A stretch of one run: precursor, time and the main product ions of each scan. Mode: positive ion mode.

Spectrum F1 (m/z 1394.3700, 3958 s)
1386.0830[100.00%]
1337.5491[79.10%]
1193.2593[57.71%]
1377.4310[55.27%]
1333.2515[49.58%]
1250.9624[47.14%]
744.5734[44.85%]
1335.3392[41.80%]
1045.2477[40.21%]
491.6669[36.01%]
627.8244[32.81%]
881.9304[27.73%]
1139.0608[27.00%]
1307.6420[26.68%]
768.6089[26.00%]
1278.2914[25.07%]
1081.0385[24.48%]
1365.2379[18.98%]
1175.7402[17.29%]
1315.1322[11.63%]
1320.8446[9.98%]
1107.0988[9.25%]

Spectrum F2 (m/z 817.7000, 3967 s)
184.0723[100.00%]
185.0760[17.63%]
186.0767[5.87%]
124.9993[3.82%]

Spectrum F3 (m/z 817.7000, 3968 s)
184.0301[100.00%]
799.7961[18.45%]
184.9894[16.80%]
798.7666[12.39%]
185.9704[5.12%]

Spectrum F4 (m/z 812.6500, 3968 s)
627.5632[100.00%]
753.6241[27.29%]
795.7590[18.49%]
183.9875[13.04%]
752.5713[9.71%]
794.7612[7.53%]
605.7021[5.82%]
207.9129[5.08%]
671.7228[4.88%]
725.6262[4.75%]
628.5341[4.70%]
629.7271[4.15%]
714.7101[3.17%]
793.8602[3.09%]
197.0588[2.54%]
341.3600[2.10%]

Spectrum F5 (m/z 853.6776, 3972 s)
184.0723[100.00%]
712.6255[17.79%]
690.6442[13.53%]
164.0073[11.68%]
185.0762[9.56%]
670.6031[7.67%]
120.9654[7.46%]
162.9548[5.99%]
124.9991[3.97%]
794.5908[3.74%]
146.9803[3.13%]
764.3668[2.67%]
386.4053[2.52%]
186.9862[2.39%]
656.4912[2.33%]
786.7196[2.31%]
773.0220[2.31%]
210.8675[2.29%]
405.9313[2.28%]
508.0323[2.22%]
268.1789[2.19%]
596.2868[2.13%]
615.3741[2.10%]
110.9397[2.08%]
260.7979[2.05%]
323.2866[2.05%]
168.9963[2.01%]

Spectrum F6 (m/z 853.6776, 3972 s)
712.6982[100.00%]
794.6647[99.61%]
810.6942[32.98%]
835.7170[18.98%]
670.7551[6.74%]
183.9811[6.41%]
711.8098[5.29%]
795.9326[4.79%]
793.7018[4.62%]
836.7662[4.03%]
818.9346[2.77%]
713.6333[2.63%]
723.5780[2.59%]
821.6846[2.51%]
730.7198[2.27%]
809.7831[2.12%]

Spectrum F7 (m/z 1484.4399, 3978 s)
1424.4138[100.00%]
1066.2885[95.32%]
1151.2499[93.95%]
1134.0732[62.94%]
883.7217[59.60%]
1466.3534[56.25%]
1425.6873[50.36%]
1048.3750[46.05%]
878.5142[45.20%]
1229.3931[43.67%]
1436.3313[41.81%]
842.4475[37.88%]
838.5994[37.50%]
1369.4248[23.51%]
756.2133[22.08%]
1248.3402[17.34%]
1410.4213[11.77%]

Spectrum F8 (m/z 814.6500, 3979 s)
184.0067[100.00%]
796.7600[22.51%]
629.6161[11.98%]
795.7823[11.19%]
797.7451[9.93%]
184.9718[9.68%]
754.5393[6.98%]
493.5500[6.49%]
756.6475[4.28%]
673.6587[3.21%]
575.5565[2.88%]
547.5197[2.87%]
573.5565[2.01%]

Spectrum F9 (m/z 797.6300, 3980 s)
738.6527[100.00%]
197.0530[90.68%]
656.6661[67.07%]
184.0810[52.34%]
765.6958[46.85%]
779.7577[41.15%]
198.0508[35.04%]
737.5824[25.43%]
614.6864[24.71%]
764.6823[20.75%]
600.6379[19.50%]
715.7119[17.32%]
601.6893[14.84%]
754.7126[13.69%]
647.6194[12.70%]
766.7576[12.69%]
780.6874[12.59%]
199.0897[11.83%]
599.5070[11.69%]
673.6667[10.96%]
741.6498[10.88%]
778.7384[10.53%]
646.6580[10.32%]
701.7112[8.85%]
602.9369[8.00%]
687.7030[7.95%]
237.1829[7.94%]
483.5878[7.91%]
579.4799[7.80%]
612.7097[7.50%]
577.5891[7.48%]
613.6882[7.47%]
740.6930[7.42%]
235.1436[7.36%]
578.6008[7.32%]
605.5415[6.92%]

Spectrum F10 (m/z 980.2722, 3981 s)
359.0272[100.00%]
299.0605[96.97%]
355.0686[96.83%]
149.0443[88.48%]
221.0833[83.20%]
281.0499[78.96%]
341.0167[62.21%]
225.0419[60.94%]
415.0349[50.00%]
239.0939[41.41%]
285.0083[37.23%]
429.0867[23.63%]
167.0544[21.34%]
344.9754[19.56%]
400.9833[11.47%]
475.0005[8.81%]
418.9945[7.74%]
266.9976[6.54%]
295.1019[6.30%]
207.0316[4.76%]
326.9663[4.27%]
342.9977[4.14%]
147.0652[3.88%]
324.9854[3.72%]
503.1058[2.50%]
209.0101[2.27%]
227.0215[2.22%]

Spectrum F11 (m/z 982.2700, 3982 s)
149.0441[100.00%]
221.0831[89.16%]
299.0602[83.25%]
359.0267[66.75%]
225.0418[65.14%]
281.0499[61.52%]
355.0681[61.33%]
341.0164[45.56%]
360.0273[35.60%]
239.0933[34.74%]
357.0662[30.30%]
415.0350[25.56%]
300.0603[24.98%]
361.0250[24.85%]
356.0695[23.38%]
285.0081[23.00%]
301.0571[22.72%]
282.0493[20.96%]
344.9731[19.04%]
416.0343[16.81%]
283.0479[16.53%]
343.0155[15.92%]
222.0833[15.78%]
167.0545[15.48%]
223.0790[14.54%]
417.0349[13.01%]
342.0164[12.24%]
431.0848[10.93%]
226.0419[10.26%]
286.0093[9.72%]
287.0051[7.84%]
429.0898[7.84%]
430.0884[7.62%]
295.1009[7.52%]
400.9837[7.04%]
151.0412[7.02%]

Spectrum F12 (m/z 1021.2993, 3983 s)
831.7010[100.00%]
620.5751[96.14%]
1003.4059[80.89%]
918.6935[73.23%]
1004.1215[70.64%]
945.7462[70.52%]
819.8473[64.02%]
961.9000[63.21%]
887.5515[58.89%]
975.9486[58.03%]
993.7489[57.57%]
863.0360[53.08%]
933.0601[52.76%]
850.0276[50.72%]
701.7407[47.24%]
907.9109[45.65%]
874.6583[43.93%]
740.4364[43.84%]
904.0707[43.47%]
738.7158[41.82%]
641.8265[39.87%]
840.8071[39.55%]
838.5732[35.23%]
907.0104[33.28%]
732.6500[32.67%]
925.9978[31.98%]
409.4334[31.26%]
769.9666[31.20%]
978.1368[30.31%]
1006.6484[26.87%]
256.3231[23.46%]
371.4167[21.73%]
626.5305[21.01%]
959.2288[18.58%]
699.4473[17.95%]
912.0320[16.32%]

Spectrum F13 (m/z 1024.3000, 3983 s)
1006.0133[100.00%]
964.0526[66.54%]
1007.1692[65.78%]
340.9815[61.20%]
865.0310[43.90%]
994.1711[30.82%]
841.4805[28.65%]
371.4246[28.43%]
429.1643[27.84%]
854.9426[26.24%]
241.3045[25.57%]
925.8029[25.26%]
674.7271[23.51%]
435.2721[22.38%]
874.1625[21.88%]
645.7104[21.37%]
231.0477[20.96%]
534.2802[20.40%]
762.7257[19.36%]
369.3887[18.42%]
248.9743[18.37%]
355.1880[18.28%]
707.3723[18.10%]
810.1464[17.70%]
222.9262[17.67%]
964.9520[16.43%]
903.2599[15.65%]
503.0187[14.01%]
756.8145[13.61%]
732.7611[13.17%]
549.5168[13.05%]
921.9652[12.00%]
982.8114[11.76%]
342.3483[11.65%]
952.3585[11.41%]
995.6288[10.47%]

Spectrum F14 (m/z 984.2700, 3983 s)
149.0442[100.00%]
221.0830[90.58%]
299.0600[70.07%]
361.0240[69.87%]
281.0498[59.91%]
357.0656[57.32%]
225.0415[55.71%]
355.0689[49.22%]
359.0275[49.02%]
300.0608[43.02%]
301.0579[42.99%]
360.0271[42.04%]
356.0676[34.86%]
343.0149[33.59%]
283.0478[32.76%]
222.0834[30.64%]
341.0151[29.30%]
239.0934[28.37%]
223.0801[28.34%]
282.0504[27.86%]
151.0408[24.79%]
227.0377[24.45%]
342.0155[22.95%]
285.0090[22.36%]
362.0259[21.44%]
417.0324[20.96%]
416.0359[19.74%]
286.0081[19.24%]
150.0429[18.86%]
167.0546[17.48%]
226.0424[16.96%]
415.0348[16.83%]
358.0658[16.58%]
431.0863[15.56%]
287.0056[14.97%]
346.9724[14.58%]

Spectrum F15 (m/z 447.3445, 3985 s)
289.0622[100.00%]
141.0728[67.09%]
307.1689[35.42%]
85.1047[17.03%]
99.0653[14.78%]
148.9785[7.09%]
431.1583[3.92%]

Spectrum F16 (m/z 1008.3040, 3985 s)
990.2393[100.00%]
991.0074[62.20%]
948.0837[51.42%]
503.2812[41.65%]
963.9176[32.84%]
948.7257[25.21%]
355.1279[24.25%]
281.1085[20.53%]
648.6472[19.39%]
961.8220[18.80%]
801.7351[16.99%]
872.9124[16.57%]
725.7328[15.72%]
945.0428[14.62%]
923.1068[14.27%]
949.8842[13.54%]
501.7055[13.36%]
906.0706[13.15%]
733.5557[12.98%]
618.5450[12.97%]
911.0292[12.63%]
429.0916[12.53%]
951.1152[12.36%]
410.4951[11.99%]
541.7082[11.57%]
356.8504[11.27%]
944.2260[10.87%]
682.6472[10.79%]
836.7656[10.67%]
597.5540[10.66%]
825.5747[9.96%]
809.8452[9.83%]
277.2309[9.69%]
966.0779[9.56%]
606.8007[9.53%]
367.2382[9.53%]

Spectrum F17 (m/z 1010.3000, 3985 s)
992.1031[100.00%]
993.2349[65.67%]
949.8695[33.64%]
922.5924[26.24%]
805.7302[25.93%]
656.7444[25.00%]
864.7812[24.76%]
978.8302[22.50%]
924.8745[20.17%]
850.9772[19.11%]
343.3371[17.94%]
906.6553[16.31%]
459.2109[15.94%]
280.9535[15.73%]
966.4469[15.68%]
965.0471[14.94%]
909.4694[14.33%]
839.9075[14.16%]
813.9675[12.63%]
952.0922[12.49%]
355.0500[12.28%]
245.1884[12.01%]
754.8080[11.86%]
716.6971[11.78%]
729.5325[11.48%]
811.5082[10.86%]
993.9364[10.60%]
874.7332[10.59%]
910.6493[10.44%]
434.2834[10.41%]
258.1090[9.79%]
547.2151[9.56%]
698.8828[9.35%]
890.2115[8.87%]
830.9207[8.80%]
282.0797[8.72%]

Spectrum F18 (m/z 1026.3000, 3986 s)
1008.0206[100.00%]
1008.9034[61.06%]
864.7025[49.29%]
980.1323[46.84%]
964.3824[42.61%]
967.0776[38.29%]
991.2095[34.54%]
635.4908[30.50%]
837.6558[23.02%]
697.8813[21.52%]
877.7915[18.23%]
757.1405[17.89%]
966.1263[17.51%]
765.9558[16.79%]
832.7411[16.18%]
857.8776[16.03%]
865.8322[16.01%]
937.0685[15.59%]
591.7004[15.56%]
785.6288[15.53%]
924.1544[15.53%]
840.7383[15.48%]
906.3387[15.39%]
881.9189[15.32%]
385.4305[15.05%]
669.6198[14.36%]
895.9752[14.27%]
399.1042[13.12%]
713.7965[13.08%]
429.1126[12.82%]
729.7944[11.89%]
839.7653[11.73%]
573.4579[11.71%]
813.7230[11.60%]
340.9579[11.52%]
329.1812[10.98%]

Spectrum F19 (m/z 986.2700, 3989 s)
431.1187[100.00%]
283.0391[87.01%]
507.1183[81.91%]
433.0996[81.59%]
432.0992[74.98%]
505.1489[72.55%]
281.0355[60.12%]
357.0781[57.25%]
506.1416[55.18%]
343.0344[45.90%]
430.1166[45.86%]
282.0209[44.82%]
284.0096[41.75%]
969.2094[39.94%]
358.0484[32.81%]
359.1293[31.61%]
434.1212[31.33%]
285.0534[28.45%]
344.0068[28.27%]
504.1609[26.06%]
508.1458[26.06%]
356.0654[25.12%]
429.2145[24.46%]
355.1641[21.65%]
509.1846[20.90%]
345.0119[18.77%]
342.0149[18.54%]
341.0219[15.65%]
435.0858[12.57%]
503.1312[12.38%]
267.0682[11.89%]
268.9831[11.09%]
250.9656[9.03%]
839.8031[9.03%]
268.0316[8.79%]
968.0244[8.48%]

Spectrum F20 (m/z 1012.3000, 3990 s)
994.0684[100.00%]
995.0623[51.78%]
910.3639[23.12%]
865.8016[21.36%]
967.0747[20.18%]
849.7947[18.33%]
901.0480[17.94%]
875.1392[16.92%]
952.7695[15.98%]
901.9500[14.66%]
982.4076[13.90%]
995.7430[13.69%]
679.6614[13.27%]
548.3082[13.22%]
856.9668[12.80%]
533.7724[12.06%]
894.9324[11.89%]
667.5371[11.15%]
954.2327[10.63%]
966.0800[10.46%]
976.3357[10.19%]
248.1847[9.60%]
923.9690[9.50%]
618.6260[9.22%]
754.3624[9.13%]
799.9427[9.00%]
912.1697[8.66%]
950.0321[8.45%]
355.2065[8.37%]
538.3007[7.96%]
823.5328[7.87%]
340.2461[7.64%]
371.3112[7.62%]
645.9578[7.62%]
457.2731[7.28%]
936.9329[6.87%]

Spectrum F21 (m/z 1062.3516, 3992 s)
1045.0876[100.00%]
1046.0299[57.37%]
1019.0156[33.89%]
1003.4364[29.37%]
838.0394[26.05%]
627.5906[22.67%]
894.9307[19.07%]
838.8129[18.14%]
1028.0038[17.48%]
637.5312[16.32%]
591.6368[16.28%]
950.2426[15.75%]
771.9723[15.45%]
425.3569[14.15%]
1019.9235[13.33%]
917.5497[11.62%]
661.4559[11.41%]
762.7122[11.25%]
987.0762[11.21%]
318.3082[10.90%]
408.3829[10.72%]
855.7736[10.71%]
269.2335[10.36%]
494.2831[10.09%]
966.2177[9.97%]
835.8911[9.70%]
1059.3190[9.67%]
658.7380[9.54%]
859.6919[9.47%]
736.5361[8.95%]
427.3090[8.86%]
1006.1202[8.83%]
763.7781[8.74%]
872.9259[8.73%]
606.1367[8.71%]
307.0755[8.48%]

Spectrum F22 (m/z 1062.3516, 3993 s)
1044.0344[100.00%]
1045.0844[99.06%]
837.8903[47.45%]
1002.0408[37.29%]
1016.9773[36.47%]
977.3398[27.53%]
745.4612[26.01%]
1018.2834[24.60%]
750.4313[21.03%]
545.5997[20.65%]
1025.8032[20.58%]
919.4019[20.38%]
900.0206[19.52%]
778.3954[19.36%]
960.0167[18.95%]
981.1799[17.97%]
655.7073[17.83%]
963.5812[17.11%]
971.0415[16.20%]
948.9941[15.64%]
988.0304[15.40%]
1006.3220[15.22%]
838.9619[15.20%]
813.9271[15.19%]
1003.6970[14.97%]
756.7356[14.89%]
1014.3835[13.89%]
901.0940[13.27%]
648.8647[12.46%]
1005.1902[12.27%]
1019.1038[12.25%]
347.1230[12.10%]
1027.9891[11.98%]
1032.2117[11.66%]
901.7124[11.21%]
1002.9504[11.18%]

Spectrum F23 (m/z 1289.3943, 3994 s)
1230.2001[100.00%]
1271.9912[95.49%]
1273.0151[72.91%]
1273.7751[59.06%]
976.6738[49.49%]
1246.2559[43.16%]
640.3231[42.27%]
1007.9066[37.69%]
968.6678[36.76%]
1254.2451[36.42%]
523.4370[35.43%]
1086.8606[35.19%]
939.3561[34.73%]
1234.1584[34.73%]
1216.1033[32.95%]
1244.4933[32.42%]
1195.4054[31.38%]
341.2679[30.52%]
1230.9939[27.55%]
753.7781[26.20%]
948.8579[25.89%]
997.4166[24.37%]
929.9015[23.68%]
1072.8656[22.69%]
1243.5350[22.35%]
446.4397[20.86%]
628.6031[17.95%]
807.6843[16.47%]
1240.0985[14.59%]
1149.3320[13.82%]
781.8096[13.81%]
842.6350[13.53%]
1011.5397[13.49%]
1026.2275[13.42%]
990.8057[13.35%]
1035.2555[13.34%]

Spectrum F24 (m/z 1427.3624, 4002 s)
851.5117[100.00%]
577.5958[61.72%]
1394.8926[16.04%]
1410.3899[7.17%]
1368.4985[7.12%]
1298.2303[6.73%]
833.6488[3.73%]
429.1187[2.97%]

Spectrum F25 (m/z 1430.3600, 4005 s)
852.5568[100.00%]
853.6306[65.28%]
1412.1299[20.68%]
1370.5374[17.83%]
1413.8442[17.53%]
580.8424[15.69%]
1289.9071[10.04%]
1169.9742[8.47%]
579.7056[8.27%]
834.5115[7.68%]
663.3315[6.96%]
1041.9872[6.73%]
577.5662[5.83%]
578.5276[4.46%]

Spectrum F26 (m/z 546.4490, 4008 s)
447.2973[100.00%]
529.4308[41.09%]
528.4584[24.12%]
527.5566[7.98%]
511.3465[6.48%]
483.4972[3.61%]
486.2843[3.05%]
487.3659[2.57%]
501.1064[2.47%]
503.4630[2.41%]
490.5729[2.06%]
276.1480[2.00%]

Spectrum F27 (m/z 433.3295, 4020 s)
289.1033[100.00%]
275.0986[91.46%]
141.0587[58.25%]
127.0783[51.90%]
320.9264[42.50%]
322.9183[34.59%]
293.2357[30.96%]
85.0974[29.57%]
148.9725[22.36%]
307.1683[20.79%]
415.4214[19.87%]
99.0942[13.96%]
345.0709[6.63%]
210.9442[4.10%]
273.9016[4.03%]
416.3984[3.49%]
318.9662[3.36%]
343.1221[2.94%]
208.9885[2.68%]
414.4545[2.62%]
167.0629[2.60%]
322.1966[2.51%]
373.3145[2.34%]
344.0661[2.28%]
375.3143[2.18%]

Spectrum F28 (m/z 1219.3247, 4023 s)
1202.3868[100.00%]
429.2145[50.78%]
311.1227[48.93%]
341.1248[48.54%]
608.3060[41.65%]
609.2489[35.28%]
281.0467[34.64%]
356.1111[33.81%]
355.1084[33.74%]
978.1504[30.22%]
755.3705[30.13%]
905.3372[27.42%]
266.9526[25.24%]
505.1855[24.60%]
1160.0979[23.62%]
504.1413[22.90%]
1204.9987[22.61%]
431.1288[22.60%]
727.3384[22.55%]
430.1836[22.53%]
1133.2355[21.63%]
313.1281[21.52%]
1158.3514[19.92%]
445.2289[19.26%]
357.2286[19.02%]
1054.1147[18.38%]
607.1132[18.07%]
1184.0734[17.66%]
325.0358[16.77%]
667.0792[16.75%]
1132.0647[16.00%]
683.3475[15.59%]
503.2924[14.84%]
1161.1429[14.76%]
851.5574[14.60%]
1058.0629[14.21%]

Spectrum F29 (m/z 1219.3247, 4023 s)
341.0605[100.00%]
356.1312[95.06%]
355.1168[90.13%]
681.2137[83.85%]
1202.1697[78.76%]
429.2827[75.48%]
1201.1782[74.25%]
607.2346[71.08%]
281.0534[68.83%]
459.1973[61.21%]
311.0681[59.82%]
1159.0587[57.14%]
460.1470[53.00%]
1170.1814[52.95%]
385.1717[52.39%]
608.5913[51.69%]
904.4441[50.91%]
503.2368[50.08%]
1131.6787[48.87%]
520.2545[42.86%]
504.1353[42.60%]
371.1309[42.30%]
312.1591[41.68%]
430.1065[41.58%]
1186.7780[41.36%]
1187.4518[37.98%]
829.4060[37.74%]
756.3147[37.34%]
446.2745[33.07%]
1175.8860[31.95%]
534.2660[29.99%]
327.0387[28.22%]
1160.0736[27.98%]
1145.3230[27.92%]
1079.0470[26.54%]
755.1237[24.87%]

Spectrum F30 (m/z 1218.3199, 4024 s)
311.1790[100.00%]
355.0632[78.81%]
429.1160[65.14%]
1200.2551[59.06%]
445.2776[58.93%]
503.2184[50.72%]
341.1003[49.59%]
533.1857[49.18%]
385.1812[47.40%]
281.1700[46.11%]
681.3380[43.17%]
1158.2400[38.87%]
903.4243[33.86%]
371.2188[31.74%]
829.1127[30.69%]
267.0190[30.63%]
838.0557[25.03%]
1050.0724[23.68%]
607.3832[22.65%]
1201.3456[21.87%]
1185.4576[21.80%]
1102.2249[20.92%]
1156.2892[20.50%]
755.5702[20.06%]
1160.1498[19.72%]
519.3979[17.81%]
1073.9683[17.74%]
1159.0812[17.34%]
1169.4004[16.43%]
327.0674[15.47%]
325.0484[15.43%]
415.1899[14.80%]
1186.5419[14.70%]
250.9754[14.21%]
879.3585[13.95%]
1190.1588[13.46%]

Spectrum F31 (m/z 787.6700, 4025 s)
183.9842[100.00%]
769.7277[28.10%]
393.2242[4.64%]
392.2692[4.01%]
768.9193[3.69%]
646.7313[3.36%]
727.7655[3.22%]

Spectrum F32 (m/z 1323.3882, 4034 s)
237.0779[100.00%]
1297.3928[26.05%]
238.0784[21.20%]
223.0625[13.57%]
675.5764[6.66%]
610.8008[5.87%]
763.3217[5.80%]
1017.6412[5.71%]
276.9437[5.63%]
310.6750[5.24%]
418.0880[5.19%]
115.1167[4.60%]

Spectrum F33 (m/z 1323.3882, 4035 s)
237.0779[100.00%]
1297.3163[24.12%]
238.0784[12.74%]
163.0604[7.79%]
651.6324[7.64%]
133.9640[7.52%]
1262.8253[7.46%]
225.0416[7.38%]
870.0234[7.02%]
1185.0867[6.76%]
953.7800[6.76%]
449.0555[6.59%]
1066.1997[6.56%]
183.0648[6.50%]
425.9035[6.35%]
1252.3154[6.31%]
923.4441[6.14%]
464.8228[6.11%]
487.4807[5.82%]
730.9272[5.70%]
222.8897[5.59%]
1032.9814[5.57%]
1222.2413[5.54%]
1033.1298[5.47%]
243.7278[5.38%]
134.0146[5.22%]
185.1740[4.86%]

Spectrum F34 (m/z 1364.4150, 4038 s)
1294.0809[100.00%]
1162.2413[50.54%]
1347.0229[26.37%]
462.5163[21.66%]
1305.1226[21.51%]
1336.4753[15.65%]
473.1378[14.14%]
845.2787[11.22%]

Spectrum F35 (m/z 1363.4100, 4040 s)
1303.5568[100.00%]
1077.0808[55.20%]
1304.9541[52.42%]
1288.5085[51.67%]
1301.3115[50.72%]
995.7704[45.68%]
1093.9865[42.25%]
618.1145[38.98%]
801.5568[36.66%]
1161.2456[34.47%]
620.6654[30.84%]
1087.4425[30.53%]
1345.4484[30.10%]
997.8933[27.65%]
1265.1378[27.29%]
1322.9100[26.60%]
1175.2780[25.47%]
1346.3359[24.10%]
1224.1619[23.63%]
1153.7966[22.17%]
601.3643[20.50%]
572.5691[20.47%]
1315.5034[12.53%]
844.9202[10.01%]

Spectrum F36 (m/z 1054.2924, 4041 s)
355.0681[100.00%]
221.0832[69.97%]
299.0603[69.04%]
149.0441[64.75%]
359.0270[60.21%]
281.0497[53.22%]
225.0418[48.97%]
239.0935[33.69%]
341.0163[33.37%]
285.0082[32.89%]
415.0349[31.15%]
344.9744[15.54%]
167.0546[14.33%]
429.0867[11.94%]
400.9826[11.24%]
418.9948[6.70%]
295.1013[5.59%]
326.9636[5.35%]
266.9971[5.22%]
475.0008[3.52%]
207.0314[3.35%]
209.0100[3.27%]
147.0650[3.17%]
324.9866[3.09%]
227.0209[2.69%]
283.0291[2.57%]
489.0508[2.52%]
342.9949[2.52%]
339.0371[2.01%]

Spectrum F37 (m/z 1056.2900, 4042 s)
355.0681[100.00%]
221.0833[98.58%]
299.0607[84.03%]
149.0442[83.25%]
225.0420[66.99%]
281.0499[66.75%]
359.0274[66.55%]
285.0083[48.88%]
239.0938[48.22%]
356.0689[44.17%]
341.0161[39.62%]
357.0655[36.30%]
415.0341[30.91%]
300.0605[28.27%]
301.0570[24.95%]
167.0542[24.01%]
361.0251[23.13%]
282.0504[22.23%]
222.0837[19.58%]
360.0274[19.58%]
344.9738[19.34%]
342.0172[16.96%]
417.0339[14.26%]
286.0093[14.20%]
223.0797[13.15%]
283.0478[12.68%]
343.0148[12.66%]
240.0943[12.05%]
400.9850[11.36%]
287.0052[11.29%]
207.0306[11.12%]
416.0374[10.99%]
226.0428[10.68%]
227.0381[9.11%]
429.0874[8.97%]
151.0411[8.14%]

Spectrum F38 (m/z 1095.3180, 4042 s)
1024.4403[100.00%]
1078.1646[87.26%]
1078.9055[62.26%]
1037.7777[58.45%]
1035.8843[58.35%]
1009.1248[51.81%]
265.1795[51.07%]
902.1533[44.09%]
1018.2373[39.75%]
1021.5629[39.11%]
669.8103[35.13%]
676.5569[32.76%]
1008.0255[31.91%]
894.9062[28.56%]
1012.0043[22.67%]
1023.2384[22.28%]
590.0762[21.98%]
357.2531[21.95%]
741.0171[21.45%]
1010.1365[21.06%]
994.2246[20.87%]
632.5273[18.42%]
804.6250[16.54%]
950.1592[15.76%]
549.6143[15.31%]
1083.2498[14.33%]
628.5720[10.80%]

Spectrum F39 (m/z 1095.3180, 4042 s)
1077.1838[100.00%]
1036.2046[42.92%]
1037.1263[37.92%]
923.3789[34.64%]
1040.1040[32.25%]
1033.3467[31.25%]
1078.2817[26.35%]
1035.3660[24.85%]
542.5194[22.36%]
1053.1798[22.18%]
1038.7023[21.83%]
911.9243[20.33%]
1042.2109[19.31%]
946.1462[17.67%]
948.7977[17.25%]
999.5535[15.44%]
758.6910[15.38%]
655.7769[14.96%]
837.8113[14.94%]
888.7773[14.37%]
1049.9695[14.33%]
852.3348[14.22%]
810.7098[13.38%]
953.1940[13.30%]
966.9355[12.18%]
765.6967[11.90%]
1006.6564[11.42%]
764.3766[11.35%]
949.8464[10.73%]
1021.2197[10.60%]
580.3937[10.40%]
766.3065[10.32%]
1051.1416[10.24%]
1018.2375[9.92%]
418.0451[9.86%]
1007.4510[8.92%]

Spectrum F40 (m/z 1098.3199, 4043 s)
1080.1975[100.00%]
1059.6426[44.75%]
837.6931[36.99%]
1027.2760[32.05%]
1026.0321[30.76%]
1080.9587[29.19%]
866.9517[26.93%]
869.8557[25.58%]
1066.0850[24.38%]
958.9696[23.24%]
893.9905[22.66%]
519.3240[21.70%]
1039.1161[21.26%]
611.8326[19.24%]
839.7631[18.74%]
1038.0319[18.69%]
825.6926[18.29%]
1052.0911[17.87%]
996.0977[17.44%]
1054.3905[17.35%]
984.1470[16.24%]
794.6514[12.58%]
1063.2832[12.26%]
355.0120[12.06%]
1053.7831[11.77%]
707.7885[11.56%]
429.0738[10.84%]
1036.0066[9.16%]
1069.8666[9.01%]
962.9126[8.73%]
521.6505[8.72%]
444.9569[8.35%]
265.1194[7.93%]
826.8381[7.60%]
279.1061[7.48%]
266.9452[7.09%]

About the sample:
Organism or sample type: Mus musculus
Instrument: LTQ Orbitrap Velos
Sample: method: lipidomics LC-MS/MS positive mode, LTQ Orbitrap Velos; time: 7 days; material: lung
Dataset: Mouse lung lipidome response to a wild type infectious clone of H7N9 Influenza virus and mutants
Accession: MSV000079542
